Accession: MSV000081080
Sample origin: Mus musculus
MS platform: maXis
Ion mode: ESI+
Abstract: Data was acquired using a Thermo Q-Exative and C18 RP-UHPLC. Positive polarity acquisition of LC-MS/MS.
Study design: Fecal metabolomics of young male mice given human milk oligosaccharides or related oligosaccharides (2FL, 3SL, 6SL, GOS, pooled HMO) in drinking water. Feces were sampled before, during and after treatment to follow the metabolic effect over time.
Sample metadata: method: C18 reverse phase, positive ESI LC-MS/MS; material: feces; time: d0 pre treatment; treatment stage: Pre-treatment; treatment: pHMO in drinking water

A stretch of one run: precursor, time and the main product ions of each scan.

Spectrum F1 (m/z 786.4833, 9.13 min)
157.0950  4;
158.1007  4;
283.1935  3;
302.1889  3;
505.2747  3;
505.3101  5;
561.3409  3;
693.7719  4;
784.4576  4;
786.4847  100

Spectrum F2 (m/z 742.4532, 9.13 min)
157.1174  10;
175.1221  13;
433.2693  13;
447.2696  8;
469.4048  8;
505.3014  10;
669.3623  10;
702.7439  9;
723.1097  13;
742.4480  100

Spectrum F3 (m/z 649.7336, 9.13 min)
167.1758  11;
323.1751  14;
349.1704  12;
447.2606  10;
506.3163  16;
563.3533  15;
631.4219  10;
633.9171  10;
647.4413  11;
649.7298  100

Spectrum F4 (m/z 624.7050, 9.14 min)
477.9703  6;
478.9454  5;
512.3010  6;
519.8179  6;
539.9795  15;
605.7039  5;
621.9998  100;
623.0024  27;
623.0592  7;
624.7057  24

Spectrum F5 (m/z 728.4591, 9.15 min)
115.0754  3;
117.0836  3;
177.1073  2;
186.1182  3;
233.1706  2;
331.1944  3;
447.2737  3;
563.3469  3;
621.3913  2;
728.4595  100

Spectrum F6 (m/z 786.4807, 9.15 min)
186.1177  6;
215.1637  4;
331.1926  6;
389.2280  8;
447.2705  4;
621.3542  6;
737.4294  4;
757.4858  6;
757.9904  5;
786.4819  100

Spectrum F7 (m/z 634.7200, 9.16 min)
89.0569  11;
158.9537  14;
389.2253  14;
407.2063  12;
451.2274  19;
509.2685  20;
625.3541  12;
632.1226  17;
632.6331  21;
634.7189  100

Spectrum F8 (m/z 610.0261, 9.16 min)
133.0815  28;
184.8807  27;
329.2226  16;
333.1381  14;
402.2473  14;
410.7430  21;
496.8078  15;
540.3585  14;
607.8370  14;
610.0306  100

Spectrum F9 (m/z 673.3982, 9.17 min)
117.0868  20;
373.2040  13;
380.2261  13;
427.2436  13;
621.4442  13;
649.7401  16;
650.0626  14;
654.7465  15;
667.3764  14;
673.3947  100

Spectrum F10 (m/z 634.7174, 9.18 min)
166.0842  13;
389.2306  19;
417.2347  17;
447.2704  29;
453.3010  13;
505.3036  13;
537.2944  17;
612.6428  14;
632.0243  18;
634.7164  100

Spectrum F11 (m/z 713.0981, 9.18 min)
99.0788  11;
115.0674  12;
117.0849  8;
175.1267  16;
177.1051  9;
389.2349  8;
658.4356  10;
659.0632  8;
711.3896  8;
713.0959  100

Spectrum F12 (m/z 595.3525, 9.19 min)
117.0860  38;
218.9705  20;
284.8065  22;
345.1924  20;
422.8939  20;
469.2943  19;
476.2707  28;
490.7917  21;
521.2658  21;
595.3521  100

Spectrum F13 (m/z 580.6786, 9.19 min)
115.0680  9;
117.0886  10;
153.0983  10;
184.8815  11;
197.1057  12;
330.8806  10;
389.2302  17;
511.3645  9;
561.3418  18;
580.6705  100

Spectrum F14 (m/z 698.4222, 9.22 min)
124.0792  5;
133.0793  8;
144.0728  5;
387.7269  6;
397.2020  5;
505.3040  6;
521.2959  5;
693.4106  6;
696.7228  6;
698.4200  100

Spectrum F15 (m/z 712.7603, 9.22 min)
90.9717  9;
117.0862  13;
147.0660  9;
177.1018  10;
264.1274  12;
424.2556  9;
509.2465  9;
563.3382  14;
669.4448  10;
712.7600  100

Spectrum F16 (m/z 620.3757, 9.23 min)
117.0860  15;
305.1404  16;
351.9422  16;
389.2275  14;
393.9529  14;
415.9415  14;
475.9680  21;
539.9791  57;
557.9884  21;
620.3753  100

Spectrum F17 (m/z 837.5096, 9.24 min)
103.0353  4;
117.0854  5;
175.1233  6;
375.1859  4;
380.2172  3;
433.2273  4;
563.3514  5;
723.3958  4;
791.1569  4;
837.5096  100

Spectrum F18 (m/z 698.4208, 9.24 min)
133.0781  8;
134.0782  6;
255.1417  5;
649.3870  5;
650.0406  5;
665.3808  7;
681.0555  5;
695.7639  7;
696.4929  5;
698.4202  100

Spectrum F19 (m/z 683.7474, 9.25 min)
133.0804  12;
220.9931  8;
338.1813  8;
435.2273  9;
535.3087  7;
637.3713  8;
680.7267  11;
681.3984  10;
681.7170  10;
683.7476  100

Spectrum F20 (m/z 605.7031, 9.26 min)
103.0359  9;
104.1050  9;
177.1035  11;
343.1979  10;
389.2260  13;
403.2291  13;
431.2465  12;
447.2669  21;
603.3823  9;
605.7019  100

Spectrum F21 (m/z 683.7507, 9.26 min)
117.0847  7;
210.1056  10;
382.1951  7;
389.2374  6;
406.2297  7;
447.2645  6;
629.0887  5;
642.9304  6;
681.4073  7;
683.7462  100

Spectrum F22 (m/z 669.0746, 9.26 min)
115.0682  11;
175.1222  12;
184.8811  7;
305.1429  7;
391.2043  8;
417.2462  8;
493.2664  9;
666.3813  8;
667.3696  12;
669.0702  100

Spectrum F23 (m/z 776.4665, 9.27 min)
115.0685  11;
184.8802  8;
374.2297  8;
375.2188  9;
390.2375  9;
403.2243  13;
528.2776  11;
717.1161  8;
723.4586  8;
776.4693  100

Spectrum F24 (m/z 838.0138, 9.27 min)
117.0855  13;
157.1065  12;
158.9561  9;
247.8207  9;
554.3428  12;
698.4163  9;
758.4734  10;
791.1298  15;
808.5129  12;
838.0156  100

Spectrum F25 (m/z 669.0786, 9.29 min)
97.0590  8;
117.0854  7;
437.2130  11;
504.2932  9;
549.3535  9;
635.1904  8;
648.7319  8;
666.3762  9;
667.3724  18;
669.0769  100

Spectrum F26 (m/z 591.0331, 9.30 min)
108.0824  12;
373.2115  13;
409.7639  12;
447.2623  15;
505.2947  12;
551.1355  12;
563.3452  12;
564.3511  12;
589.4167  15;
591.0326  100

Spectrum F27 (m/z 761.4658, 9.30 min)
177.1026  5;
475.2917  5;
505.2981  5;
586.3511  5;
757.4841  34;
757.9856  90;
758.4885  100;
758.9933  35;
759.4824  14;
761.4588  46

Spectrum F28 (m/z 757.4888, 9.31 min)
133.0845  2;
188.0941  2;
389.2372  2;
447.2776  2;
505.3130  2;
621.3964  2;
679.4163  2;
732.4461  3;
755.4261  2;
757.4891  100

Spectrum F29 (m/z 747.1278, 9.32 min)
117.0866  15;
313.1857  7;
389.2350  12;
447.2759  15;
505.3178  10;
563.3538  12;
621.3932  7;
679.4387  12;
737.4706  10;
747.1306  100

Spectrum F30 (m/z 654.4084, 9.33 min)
89.0583  7;
117.0894  4;
133.0809  6;
284.8041  4;
380.2372  9;
389.2362  5;
447.2726  8;
455.2696  5;
652.0446  6;
654.4059  100

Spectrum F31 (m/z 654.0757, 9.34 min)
117.0899  10;
175.1240  6;
313.1918  6;
343.1616  6;
393.1927  9;
424.2317  7;
447.2755  6;
511.2869  6;
592.3482  6;
654.0735  100

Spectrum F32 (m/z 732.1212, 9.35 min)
89.0592  5;
133.0810  5;
144.0719  6;
177.1092  5;
313.1906  5;
363.1876  5;
556.3481  5;
683.4089  5;
695.4333  5;
732.1227  100

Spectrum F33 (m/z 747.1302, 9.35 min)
117.0868  18;
331.1960  17;
389.2298  18;
447.2776  25;
505.3145  20;
563.3559  20;
621.3968  17;
692.7603  14;
705.1741  16;
747.1289  100

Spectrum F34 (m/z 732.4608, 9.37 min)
115.0726  5;
133.0815  7;
151.0773  5;
157.1188  6;
205.1349  6;
360.1935  6;
391.2136  5;
416.2554  5;
699.7785  5;
732.4639  100

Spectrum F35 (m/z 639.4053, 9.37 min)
175.1302  6;
375.1893  7;
389.2406  14;
454.2784  5;
491.2891  6;
555.3209  5;
563.3510  5;
621.3979  6;
636.3867  6;
639.4050  100

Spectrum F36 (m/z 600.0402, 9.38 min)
84.0446  11;
389.2434  11;
409.2533  10;
420.2519  10;
424.2592  10;
451.2878  9;
477.2658  14;
505.3238  10;
526.3045  9;
600.0378  100

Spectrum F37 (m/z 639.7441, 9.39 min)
99.0792  7;
103.0359  6;
302.2037  6;
331.1963  6;
402.2472  7;
425.2574  6;
482.2951  6;
503.3057  5;
512.8082  6;
639.7430  100

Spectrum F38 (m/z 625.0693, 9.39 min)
117.0886  14;
133.0817  14;
151.0782  11;
184.8896  14;
432.7595  12;
539.9949  16;
622.0187  55;
623.0170  34;
623.3621  19;
625.0693  100

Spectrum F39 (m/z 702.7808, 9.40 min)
117.0923  5;
133.0823  6;
288.1570  5;
391.2296  6;
447.7626  5;
479.3017  4;
491.3009  5;
519.3198  5;
700.0969  4;
702.7817  100

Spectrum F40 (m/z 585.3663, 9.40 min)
80.9486  11;
315.1397  12;
381.2420  12;
426.2377  12;
433.2257  11;
447.2807  24;
507.3052  17;
548.3334  12;
549.2977  12;
585.3658  100

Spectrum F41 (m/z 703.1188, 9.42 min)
375.2272  4;
396.2383  5;
433.2632  4;
439.2365  4;
454.7654  4;
464.2768  4;
498.2991  4;
595.3942  4;
700.4338  4;
703.1168  100

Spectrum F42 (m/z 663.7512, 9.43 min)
184.8855  24;
186.1236  20;
255.1496  25;
432.2487  20;
453.2739  22;
468.2873  19;
496.8122  19;
661.1546  22;
661.4058  20;
663.7505  100

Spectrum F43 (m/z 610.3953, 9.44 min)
184.8923  7;
313.6986  8;
389.2425  9;
413.2386  8;
433.2278  7;
447.2790  9;
453.2573  8;
505.3191  7;
563.3556  10;
610.3959  100

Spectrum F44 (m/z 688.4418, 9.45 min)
133.0851  4;
319.1728  4;
371.2317  5;
447.2730  5;
519.3272  4;
577.8722  4;
680.4574  5;
685.4307  4;
686.0871  4;
688.4427  100

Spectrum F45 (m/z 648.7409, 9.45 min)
117.0923  18;
331.1987  14;
429.2688  15;
447.2812  22;
449.2332  13;
505.3165  13;
583.3617  15;
621.4291  16;
629.4149  14;
648.7426  100

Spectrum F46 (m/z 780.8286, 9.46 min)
177.1145  9;
307.6718  9;
447.2840  10;
505.3205  11;
563.3644  9;
621.4086  13;
679.4420  8;
680.4526  10;
726.7800  8;
780.8302  100

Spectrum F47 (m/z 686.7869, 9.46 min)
117.0896  100;
177.1089  49;
187.1148  46;
233.1768  46;
395.2175  49;
433.2708  46;
563.3632  56;
607.3937  54;
660.0814  44;
683.4235  58

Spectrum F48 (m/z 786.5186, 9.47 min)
108.0860  2;
117.0884  3;
233.1723  2;
389.2389  2;
447.2817  2;
505.3209  2;
563.3594  2;
621.3992  2;
679.4446  2;
786.5170  100

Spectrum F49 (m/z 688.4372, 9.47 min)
176.1382  3;
389.2299  4;
393.1997  6;
433.2675  3;
467.2950  3;
469.2819  4;
525.3156  3;
554.3250  4;
679.4266  4;
688.4344  100

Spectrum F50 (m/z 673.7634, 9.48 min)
87.0415  5;
89.0551  5;
103.0361  5;
117.0855  5;
133.0837  7;
371.2375  5;
505.3301  5;
563.3586  7;
672.1649  6;
673.7603  100

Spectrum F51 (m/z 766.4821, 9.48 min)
115.0739  8;
117.0895  9;
133.0822  8;
175.1263  6;
374.2195  5;
707.4562  7;
712.1179  5;
712.7720  5;
764.1304  5;
766.4825  100

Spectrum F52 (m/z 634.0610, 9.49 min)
215.1396  12;
328.2043  11;
347.1900  10;
351.2225  10;
371.2357  11;
409.2552  10;
417.2253  11;
505.3148  11;
534.3344  10;
634.0601  100

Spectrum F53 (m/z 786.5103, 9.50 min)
117.0868  3;
175.1268  2;
186.1178  2;
313.1848  2;
447.2764  2;
505.3184  2;
621.3953  3;
679.4366  3;
737.4758  2;
786.5103  100

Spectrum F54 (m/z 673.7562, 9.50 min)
115.0724  6;
133.0825  5;
349.1716  6;
402.2400  4;
454.2644  4;
476.2739  4;
505.3044  4;
563.3604  4;
625.3502  4;
673.7557  100

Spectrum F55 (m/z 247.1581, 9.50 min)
56.9430  7;
107.0560  6;
124.0827  100;
125.0851  15;
148.0821  25;
159.0410  7;
165.1098  9;
189.1208  7;
199.9892  7;
228.2183  10

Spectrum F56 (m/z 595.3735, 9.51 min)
117.0879  10;
157.0980  7;
184.8846  8;
344.1924  7;
389.2346  7;
447.2750  10;
463.2612  12;
542.8038  8;
563.3594  19;
595.3719  100

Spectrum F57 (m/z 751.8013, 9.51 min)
89.0571  4;
175.1254  4;
359.7076  5;
426.2514  5;
497.2866  5;
551.3190  5;
739.4498  5;
748.7848  4;
749.4557  4;
751.8027  100

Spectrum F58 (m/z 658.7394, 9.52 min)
89.0562  4;
117.0852  5;
133.0785  4;
313.1838  4;
389.2299  4;
453.2729  4;
463.2723  5;
547.3340  5;
639.3594  4;
658.7369  100

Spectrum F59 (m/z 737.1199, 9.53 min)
89.0568  4;
115.0722  4;
133.0802  6;
166.0827  4;
195.0993  4;
373.2088  5;
405.2231  4;
460.2547  4;
476.2751  6;
737.1201  100

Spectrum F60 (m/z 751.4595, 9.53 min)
115.0692  5;
117.0850  6;
391.2234  5;
416.2431  4;
439.2476  5;
490.2961  5;
526.3171  8;
658.3491  4;
697.4083  6;
751.4604  100

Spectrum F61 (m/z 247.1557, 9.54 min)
99.0113  6;
105.0630  6;
107.0552  17;
122.1194  6;
124.0813  100;
125.0846  16;
148.0812  23;
149.0863  13;
163.0912  6;
165.1055  14

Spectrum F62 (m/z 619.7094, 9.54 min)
89.0561  10;
117.0874  10;
175.1284  13;
184.8827  11;
331.1961  16;
393.9496  13;
477.9651  13;
539.9833  40;
557.9984  12;
619.7092  100

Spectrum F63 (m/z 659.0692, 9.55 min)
99.0758  4;
117.0856  5;
173.0932  4;
255.1407  6;
364.1975  4;
380.2287  4;
447.2661  6;
483.2780  4;
505.3091  5;
659.0689  100

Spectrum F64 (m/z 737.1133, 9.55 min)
115.0661  3;
117.0847  4;
133.0786  5;
255.1484  3;
410.7462  3;
527.2983  4;
683.0599  4;
697.3876  3;
735.5320  3;
737.1139  100

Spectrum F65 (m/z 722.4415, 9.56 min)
133.0813  4;
216.1201  3;
367.1972  3;
454.2633  3;
461.2634  3;
476.2901  3;
493.2810  3;
667.3892  3;
720.0866  3;
722.4392  100

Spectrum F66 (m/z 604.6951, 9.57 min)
255.1428  27;
371.2155  23;
491.2574  25;
518.2896  26;
585.3619  29;
586.3692  22;
592.3486  22;
602.3572  24;
602.8550  27;
604.6948  100

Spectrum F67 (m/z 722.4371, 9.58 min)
103.0321  3;
117.0867  4;
186.1162  4;
319.1530  3;
359.2078  3;
460.7495  3;
533.3157  3;
535.3202  3;
719.4381  4;
722.4371  100

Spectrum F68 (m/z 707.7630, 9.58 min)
115.0700  5;
157.1120  5;
177.0987  5;
361.1945  8;
395.2260  5;
396.2267  5;
463.2617  5;
482.8198  5;
667.3840  5;
707.7599  100

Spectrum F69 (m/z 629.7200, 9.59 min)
108.0805  6;
117.0885  8;
133.0779  7;
313.1828  7;
433.2382  9;
435.2309  7;
505.3021  7;
627.8611  8;
628.1231  7;
629.7154  100

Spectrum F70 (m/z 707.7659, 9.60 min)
99.0753  4;
115.0698  3;
133.0784  7;
157.1163  5;
367.1921  3;
373.2141  4;
432.2429  6;
453.2751  3;
705.4124  4;
707.7656  100

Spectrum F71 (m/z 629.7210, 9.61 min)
99.0759  4;
117.0855  9;
158.9562  4;
197.1083  4;
389.2294  6;
433.2656  5;
439.2563  4;
563.3404  5;
627.8713  6;
629.7195  100

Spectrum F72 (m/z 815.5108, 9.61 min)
87.0410  3;
117.0843  3;
314.1862  3;
389.2299  5;
445.2505  3;
563.3467  3;
621.3828  3;
722.4420  3;
737.4576  4;
815.5131  100

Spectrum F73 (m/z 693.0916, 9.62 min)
117.0841  4;
177.1056  4;
284.8012  5;
348.1903  4;
375.2143  4;
467.2689  4;
519.2934  5;
690.1194  4;
691.4323  4;
693.0891  100

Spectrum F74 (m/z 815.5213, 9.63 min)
157.1152  3;
447.2750  4;
505.3112  5;
506.3092  2;
563.3511  5;
621.3919  2;
679.4188  3;
771.8235  2;
796.5063  2;
815.5228  100

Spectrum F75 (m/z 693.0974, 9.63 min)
117.0851  4;
197.1102  3;
323.1902  3;
421.2249  4;
439.2593  5;
446.2780  4;
505.3043  5;
690.4122  4;
691.0808  4;
693.0974  100

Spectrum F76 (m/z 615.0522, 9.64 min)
133.0807  6;
175.1240  6;
179.0890  5;
347.1883  6;
389.2325  7;
405.2266  6;
417.2429  5;
431.2429  5;
438.2659  5;
615.0505  100

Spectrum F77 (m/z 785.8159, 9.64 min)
157.1103  5;
463.2644  5;
476.2834  5;
484.2683  4;
599.8487  5;
620.8234  5;
693.4019  5;
731.7808  11;
732.4430  5;
785.8158  100

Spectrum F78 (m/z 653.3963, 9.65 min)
115.0673  7;
313.1847  9;
405.2306  8;
415.2469  7;
454.2605  7;
463.2287  6;
621.3823  7;
629.3858  14;
629.7262  7;
653.3960  100

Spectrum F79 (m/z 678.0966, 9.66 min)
115.0697  6;
117.0900  4;
177.1129  5;
419.2241  4;
453.2682  4;
630.0601  4;
675.4077  7;
675.9119  5;
676.0803  6;
678.0950  100

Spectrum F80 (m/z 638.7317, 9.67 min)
184.8876  11;
371.2317  8;
380.2340  8;
419.2112  9;
447.2804  11;
483.2943  10;
505.3183  8;
563.3592  8;
615.0541  14;
638.7302  100

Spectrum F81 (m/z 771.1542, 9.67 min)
89.0559  5;
99.0777  4;
115.0702  4;
567.3263  3;
694.4178  3;
716.7807  4;
717.1196  4;
722.7939  4;
769.0063  4;
771.1536  100

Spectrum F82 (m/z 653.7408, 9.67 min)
133.0810  18;
331.2047  30;
363.1928  16;
453.2804  18;
490.8121  16;
540.3328  18;
629.3911  21;
634.0693  17;
634.4075  21;
653.7430  100

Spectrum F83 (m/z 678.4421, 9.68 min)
177.1118  3;
327.2169  3;
363.1905  3;
395.2306  3;
491.3063  3;
621.4044  3;
675.6741  5;
675.9308  4;
676.1603  3;
678.4431  100

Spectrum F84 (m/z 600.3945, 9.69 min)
117.0886  7;
158.9641  6;
175.1300  6;
233.1738  6;
303.1741  5;
419.2576  6;
431.2665  7;
447.2852  10;
505.3292  11;
600.3925  100

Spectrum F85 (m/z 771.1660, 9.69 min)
115.0772  4;
133.0901  6;
144.0751  4;
147.1057  5;
382.2233  4;
389.2314  7;
432.2532  5;
440.7556  4;
692.7687  4;
771.1660  100

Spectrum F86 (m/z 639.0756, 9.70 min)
284.8120  10;
303.1474  9;
310.9877  9;
409.2630  9;
447.3094  9;
468.3054  10;
511.3179  12;
555.8408  13;
616.0666  11;
639.0775  100

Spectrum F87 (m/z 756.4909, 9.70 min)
101.0961  4;
157.1201  4;
197.1161  5;
389.2234  4;
483.3054  4;
527.3061  5;
702.4509  4;
709.4302  5;
753.8178  4;
756.4888  100

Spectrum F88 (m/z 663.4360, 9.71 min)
117.0916  9;
377.2117  4;
388.2366  5;
405.2476  4;
417.2525  4;
419.2574  5;
505.3322  4;
651.4451  4;
661.4270  4;
663.4336  100

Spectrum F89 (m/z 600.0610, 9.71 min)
115.0733  6;
117.0895  8;
184.8874  5;
197.1148  5;
233.1719  5;
331.2124  7;
400.7494  5;
453.2905  5;
491.3082  4;
600.0618  100

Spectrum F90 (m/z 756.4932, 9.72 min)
166.0878  4;
337.2078  5;
389.2357  4;
429.2680  5;
614.3718  4;
667.4310  4;
693.4415  4;
698.4447  4;
707.8006  4;
756.4922  100

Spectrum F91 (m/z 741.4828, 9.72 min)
115.0733  6;
344.2122  5;
377.2083  5;
405.2419  6;
437.2708  6;
692.7912  7;
693.1232  4;
737.8073  5;
738.8007  4;
741.4813  100

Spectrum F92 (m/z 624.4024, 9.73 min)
342.7699  12;
444.8231  11;
477.9974  12;
539.9999  18;
541.0073  12;
558.0108  12;
621.4307  32;
622.0236  100;
622.4294  15;
624.4006  73

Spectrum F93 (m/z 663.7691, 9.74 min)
115.0738  3;
117.0898  4;
157.1222  3;
313.1962  3;
373.2338  3;
389.2425  7;
490.7961  3;
526.3310  3;
660.9243  3;
663.7681  100

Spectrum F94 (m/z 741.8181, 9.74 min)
175.1326  3;
377.2060  3;
396.2388  3;
451.2372  3;
505.3053  5;
520.8126  3;
623.3843  4;
650.8892  3;
693.1158  3;
741.8176  100

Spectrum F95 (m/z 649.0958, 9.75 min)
89.0593  4;
117.0904  9;
342.2121  4;
410.2466  4;
417.2618  7;
433.2665  4;
493.2831  4;
505.3320  5;
584.3649  4;
649.0920  100

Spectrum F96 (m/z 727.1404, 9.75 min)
115.0712  4;
117.0901  4;
133.0849  6;
177.1194  4;
405.2451  4;
468.2870  4;
678.7749  6;
681.4275  7;
724.7945  5;
727.1397  100

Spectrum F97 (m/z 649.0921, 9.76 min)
115.0744  5;
117.0899  6;
175.1304  6;
373.2352  5;
389.2449  8;
439.2719  5;
497.3123  6;
563.3753  5;
647.4404  5;
649.0901  100

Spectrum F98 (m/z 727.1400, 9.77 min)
175.1302  3;
177.1096  3;
374.2307  4;
411.2458  3;
425.2572  3;
425.7561  4;
505.3111  3;
535.3329  4;
678.0961  3;
727.1389  100

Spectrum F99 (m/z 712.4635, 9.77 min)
117.0924  7;
175.1298  5;
233.1763  4;
381.2268  5;
389.2385  4;
391.2180  4;
405.2385  5;
526.3306  8;
709.4370  5;
712.4633  100

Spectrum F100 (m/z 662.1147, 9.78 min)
377.2082  70;
389.2405  72;
432.2590  66;
447.2912  62;
505.3223  69;
563.3692  99;
621.4124  76;
658.4225  100;
658.7617  61;
659.4117  87

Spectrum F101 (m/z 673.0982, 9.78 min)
186.1254  14;
313.1890  15;
367.2198  14;
447.2901  30;
512.3234  16;
570.3562  14;
648.7396  16;
648.7726  22;
649.0807  31;
673.0982  100

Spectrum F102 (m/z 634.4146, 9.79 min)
108.0840  5;
389.2458  8;
446.2717  6;
447.2807  9;
475.2910  5;
631.4165  6;
631.6439  7;
631.8800  8;
632.1426  8;
634.4118  100

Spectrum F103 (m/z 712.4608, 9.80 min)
117.0876  5;
133.0848  3;
393.2064  2;
447.2869  4;
497.3104  3;
505.3174  3;
658.4086  5;
681.4324  3;
709.4535  4;
712.4578  100

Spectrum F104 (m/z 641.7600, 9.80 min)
117.0879  100;
195.1224  71;
313.1969  70;
389.2401  69;
391.2212  94;
409.2573  88;
429.2696  89;
475.2940  63;
534.3517  88;
563.3633  69

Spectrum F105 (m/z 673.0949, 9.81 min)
117.0864  9;
133.0901  7;
375.1917  7;
396.2277  10;
454.7665  8;
649.0901  18;
653.4138  8;
653.7623  8;
654.4353  8;
673.0926  100

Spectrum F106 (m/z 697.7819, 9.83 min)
89.0581  4;
190.8969  4;
333.1765  3;
446.2773  4;
505.3256  4;
555.3379  4;
565.3381  3;
627.3608  3;
692.1434  4;
697.7798  100

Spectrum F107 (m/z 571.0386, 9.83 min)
284.8113  6;
368.2105  7;
381.2088  6;
447.2876  9;
467.7968  13;
505.3255  14;
516.3153  6;
563.3740  8;
563.4272  7;
571.0353  100

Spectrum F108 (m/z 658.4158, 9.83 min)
175.1292  9;
371.2447  5;
373.2223  5;
419.2166  6;
445.2750  6;
447.2803  7;
448.2864  7;
461.2770  6;
638.7520  6;
658.4161  100

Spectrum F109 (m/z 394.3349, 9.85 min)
106.0630  1;
119.0686  1;
134.0933  18;
135.0954  2;
158.9572  1;
313.1941  1;
322.2436  5;
323.2508  4;
349.2192  1;
394.3344  100

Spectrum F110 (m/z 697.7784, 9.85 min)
115.0744  3;
117.0903  3;
157.1153  4;
190.8945  4;
359.2094  3;
395.2398  3;
425.7513  3;
447.2781  4;
621.3949  4;
697.7766  100

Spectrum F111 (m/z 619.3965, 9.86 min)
108.0825  5;
361.2081  5;
393.9619  6;
419.2541  6;
424.2557  5;
477.9755  5;
505.3161  7;
539.9901  7;
616.3891  5;
619.3954  100

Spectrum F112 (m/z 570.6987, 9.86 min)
157.1199  6;
368.1971  7;
385.1879  6;
387.9043  6;
409.2554  8;
505.3129  6;
524.3250  6;
563.3531  10;
564.8736  6;
570.6986  100

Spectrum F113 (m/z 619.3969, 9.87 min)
175.1266  3;
389.2410  4;
415.9622  4;
447.2814  5;
477.2858  4;
477.9796  5;
511.3257  5;
539.9958  8;
558.0089  4;
619.3971  100

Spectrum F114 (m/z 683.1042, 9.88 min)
99.0772  4;
117.0878  4;
172.1031  3;
261.1191  3;
388.2397  3;
419.2469  3;
461.2711  3;
548.3481  3;
564.3497  3;
683.1017  100

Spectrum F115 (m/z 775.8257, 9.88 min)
117.0908  6;
188.0955  5;
417.2482  5;
419.2453  5;
549.3442  6;
682.7686  5;
721.4507  9;
726.8060  5;
727.4551  5;
775.8234  100

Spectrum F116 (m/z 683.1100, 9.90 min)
117.0885  7;
175.1309  4;
331.2019  3;
389.2430  3;
431.2635  3;
432.2642  7;
460.2749  3;
461.2762  3;
563.3658  3;
683.1076  100

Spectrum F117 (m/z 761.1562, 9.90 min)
416.2534  6;
424.7596  4;
468.2887  4;
541.3514  5;
551.3338  4;
706.7806  6;
707.1171  4;
707.4503  4;
712.4626  10;
761.1546  100

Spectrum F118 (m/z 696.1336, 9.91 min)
175.1328  57;
371.2328  100;
409.7542  81;
447.2777  70;
454.2678  68;
541.3410  60;
595.3563  63;
692.0951  76;
692.4352  59;
693.1109  74
